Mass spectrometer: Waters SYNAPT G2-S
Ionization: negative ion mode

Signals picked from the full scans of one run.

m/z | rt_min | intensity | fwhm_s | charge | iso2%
650.868 | 14.19 | 2.8e2 | 12 | - | -
428.899 | 14.19 | 2.8e2 | 19 | - | -
426.857 | 14.19 | 2.6e2 | 9 | - | -
211.908 | 14.19 | 2.5e2 | 27 | - | -
450.881 | 14.21 | 7.0e2 | 17 | - | -
586.857 | 14.21 | 3.4e2 | 19 | - | -
316.873 | 14.21 | 2.8e2 | 11 | - | -
245.892 | 14.21 | 2.6e2 | 10 | - | -
284.800 | 14.21 | 2.5e2 | 18 | - | -
568.775 | 14.21 | 2.2e2 | 11 | - | -
240.871 | 14.22 | 3.8e2 | 43 | - | -
229.892 | 14.22 | 2.5e2 | 12 | - | -
428.865 | 14.22 | 2.1e2 | 11 | - | -
182.954 | 14.24 | 2.4e2 | 8 | - | -
149.900 | 14.24 | 2.4e2 | 7 | - | -
446.803 | 14.24 | 2.3e2 | 18 | - | -
535.842 | 14.24 | 2.3e2 | 12 | - | -
514.755 | 14.24 | 1.9e2 | 10 | - | -
634.798 | 14.26 | 3.3e2 | 28 | - | -
536.840 | 14.26 | 3.3e2 | 26 | - | -
656.883 | 14.26 | 2.2e2 | 15 | - | -
274.884 | 14.28 | 6.3e2 | 17 | - | -
172.957 | 14.28 | 2.3e2 | 23 | - | -
432.838 | 14.28 | 2.0e2 | 10 | - | -
221.837 | 14.28 | 1.6e2 | 9 | - | -
238.915 | 14.30 | 3.1e2 | 12 | - | -
472.836 | 14.30 | 2.8e2 | 6 | - | -
242.908 | 14.30 | 2.5e2 | 23 | - | -
261.890 | 14.30 | 2.2e2 | 11 | - | -
292.834 | 14.30 | 2.0e2 | 10 | - | -
340.868 | 14.32 | 3.8e2 | 18 | - | -
271.874 | 14.32 | 3.2e2 | 31 | - | -
227.878 | 14.32 | 3.1e2 | 11 | - | -
592.729 | 14.32 | 2.4e2 | 8 | - | -
716.721 | 14.32 | 1.8e2 | 12 | - | -
696.734 | 14.34 | 4.3e2 | 6 | - | -
321.857 | 14.34 | 3.0e2 | 19 | - | -
518.872 | 14.34 | 2.7e2 | 14 | - | -
618.785 | 14.34 | 2.6e2 | 11 | - | -
748.680 | 14.34 | 2.1e2 | 15 | - | -
388.839 | 14.36 | 3.7e2 | 21 | - | -
490.804 | 14.36 | 2.6e2 | 28 | - | -
512.755 | 14.36 | 2.6e2 | 11 | - | -
526.783 | 14.36 | 2.5e2 | 12 | - | -
150.938 | 14.36 | 2.3e2 | 8 | - | -
156.895 | 14.36 | 2.2e2 | 18 | - | -
314.907 | 14.36 | 2.0e2 | 8 | - | -
291.883 | 14.36 | 1.7e2 | 8 | - | -
550.808 | 14.37 | 3.2e2 | 31 | - | -
300.903 | 14.37 | 3.1e2 | 24 | - | -
616.759 | 14.37 | 2.9e2 | 12 | - | -
397.863 | 14.37 | 2.7e2 | 11 | - | -
552.742 | 14.37 | 2.6e2 | 7 | - | -
102.971 | 14.37 | 2.4e2 | 12 | - | -
464.856 | 14.37 | 2.2e2 | 7 | - | -
780.686 | 14.37 | 1.7e2 | 11 | - | -
160.893 | 14.39 | 2.8e2 | 38 | - | -
524.809 | 14.39 | 2.4e2 | 8 | - | -
420.811 | 14.39 | 2.4e2 | 18 | - | -
477.814 | 14.39 | 2.1e2 | 12 | - | -
594.778 | 14.39 | 1.7e2 | 9 | - | -
540.816 | 14.41 | 3.3e2 | 7 | - | -
411.794 | 14.41 | 3.1e2 | 12 | - | -
524.747 | 14.41 | 2.4e2 | 14 | - | -
410.823 | 14.42 | 2.6e2 | 16 | - | -
608.805 | 14.42 | 2.4e2 | 42 | - | -
188.933 | 14.42 | 2.3e2 | 20 | - | -
356.834 | 14.42 | 2.2e2 | 10 | - | -
540.821 | 14.44 | 3.9e2 | 18 | - | -
227.876 | 14.44 | 2.0e2 | 12 | - | -
630.689 | 14.46 | 1.9e2 | 11 | - | -
786.653 | 14.46 | 1.9e2 | 10 | - | -
848.611 | 14.46 | 1.8e2 | 16 | - | -
426.863 | 14.49 | 6.2e2 | 9 | - | -
728.704 | 14.49 | 3.6e2 | 7 | - | -
535.840 | 14.49 | 3.1e2 | 12 | - | -
592.736 | 14.49 | 2.9e2 | 8 | - | -
393.850 | 14.49 | 2.5e2 | 29 | - | -
325.864 | 14.49 | 2.5e2 | 17 | - | -
249.963 | 14.49 | 2.5e2 | 17 | - | -
530.864 | 14.49 | 2.2e2 | 7 | - | -
460.783 | 14.49 | 2.0e2 | 9 | - | -
114.990 | 14.49 | 1.8e2 | 9 | - | -
331.881 | 14.50 | 5.0e2 | 11 | - | -
113.989 | 14.50 | 2.9e2 | 31 | - | -
636.762 | 14.50 | 2.5e2 | 11 | - | -
602.761 | 14.50 | 2.1e2 | 6 | - | -
298.942 | 14.50 | 1.9e2 | 6 | - | -
270.887 | 14.50 | 1.8e2 | 12 | - | -
366.794 | 14.50 | 1.8e2 | 12 | - | -
526.783 | 14.54 | 3.6e2 | 14 | - | -
422.814 | 14.54 | 2.1e2 | 6 | - | -
346.811 | 14.54 | 2.0e2 | 9 | - | -
680.772 | 14.56 | 4.0e2 | 17 | - | -
642.739 | 14.56 | 3.0e2 | 21 | - | -
189.931 | 14.56 | 2.9e2 | 11 | - | -
880.613 | 14.56 | 1.7e2 | 9 | - | -
146.905 | 14.57 | 3.1e2 | 26 | - | -
461.839 | 14.57 | 3.0e2 | 18 | - | -
266.836 | 14.57 | 2.4e2 | 26 | - | -
618.758 | 14.57 | 2.1e2 | 14 | - | -
327.906 | 14.57 | 2.0e2 | 14 | - | -
314.908 | 14.57 | 1.7e2 | 7 | - | -
195.913 | 14.59 | 3.6e2 | 17 | - | -
477.811 | 14.59 | 3.2e2 | 14 | - | -
580.738 | 14.59 | 1.7e2 | 6 | - | -
606.763 | 14.61 | 2.8e2 | 12 | - | -
208.961 | 14.61 | 2.5e2 | 15 | - | -
303.846 | 14.61 | 2.3e2 | 21 | - | -
292.835 | 14.61 | 2.2e2 | 26 | - | -
712.705 | 14.62 | 3.4e2 | 8 | - | -
614.715 | 14.62 | 3.3e2 | 12 | - | -
352.859 | 14.62 | 3.2e2 | 20 | - | -
744.669 | 14.62 | 1.9e2 | 13 | - | -
616.763 | 14.64 | 2.8e2 | 9 | - | -
470.792 | 14.64 | 2.3e2 | 10 | - | -
838.624 | 14.64 | 2.2e2 | 6 | - | -
816.633 | 14.64 | 2.2e2 | 7 | - | -
650.763 | 14.64 | 2.1e2 | 24 | - | -
242.910 | 14.67 | 3.6e2 | 5 | - | -
540.717 | 14.67 | 3.3e2 | 16 | - | -
410.820 | 14.67 | 2.7e2 | 13 | - | -
268.848 | 14.67 | 2.6e2 | 11 | - | -
440.761 | 14.67 | 2.0e2 | 10 | - | -
524.746 | 14.67 | 2.0e2 | 6 | - | -
150.937 | 14.67 | 1.8e2 | 13 | - | -
670.718 | 14.67 | 1.8e2 | 15 | - | -
702.649 | 14.67 | 1.7e2 | 12 | - | -
406.826 | 14.69 | 4.6e2 | 20 | - | -
499.793 | 14.69 | 2.4e2 | 17 | - | -
150.897 | 14.69 | 2.2e2 | 17 | - | -
306.919 | 14.70 | 2.6e2 | 11 | - | -
229.892 | 14.70 | 2.6e2 | 14 | - | -
324.907 | 14.70 | 2.2e2 | 7 | - | -
842.663 | 14.70 | 1.9e2 | 14 | - | -
332.878 | 14.72 | 4.4e2 | 34 | - | -
463.774 | 14.72 | 3.2e2 | 14 | - | -
766.666 | 14.72 | 2.7e2 | 7 | - | -
544.829 | 14.72 | 2.3e2 | 6 | - | -
461.770 | 14.72 | 1.9e2 | 15 | - | -
408.786 | 14.72 | 1.8e2 | 9 | - | -
256.919 | 14.72 | 1.8e2 | 12 | - | -
580.838 | 14.72 | 1.6e2 | 8 | - | -
905.579 | 14.72 | 1.6e2 | 11 | - | -
684.744 | 14.74 | 2.8e2 | 22 | - | -
364.832 | 14.74 | 2.7e2 | 20 | - | -
770.663 | 14.74 | 2.5e2 | 22 | - | -
158.978 | 14.74 | 2.3e2 | 10 | - | -
676.789 | 14.74 | 2.0e2 | 16 | - | -
528.826 | 14.76 | 8.3e2 | 14 | - | -
274.881 | 14.76 | 3.6e2 | 14 | - | -
132.868 | 14.76 | 3.1e2 | 14 | - | -
516.830 | 14.76 | 2.4e2 | 13 | - | -
834.640 | 14.76 | 2.3e2 | 20 | - | -
178.933 | 14.76 | 1.7e2 | 10 | - | -
646.717 | 14.77 | 3.2e2 | 9 | - | -
614.783 | 14.77 | 2.8e2 | 10 | - | -
414.796 | 14.77 | 2.2e2 | 18 | - | -
235.910 | 14.77 | 2.2e2 | 8 | - | -
298.942 | 14.77 | 1.7e2 | 10 | - | -
558.793 | 14.79 | 3.0e2 | 26 | - | -
722.670 | 14.79 | 2.1e2 | 7 | - | -
648.697 | 14.79 | 1.9e2 | 7 | - | -
600.750 | 14.81 | 1.9e2 | 9 | - | -
540.817 | 14.82 | 3.4e2 | 18 | - | -
500.790 | 14.82 | 3.0e2 | 30 | - | -
210.881 | 14.82 | 1.8e2 | 13 | - | -
326.801 | 14.87 | 2.8e2 | 39 | - | -
628.782 | 14.87 | 2.0e2 | 4 | - | -
328.903 | 14.89 | 3.1e2 | 8 | - | -
562.700 | 14.89 | 2.1e2 | 6 | - | -
816.636 | 14.90 | 1.6e2 | 8 | - | -
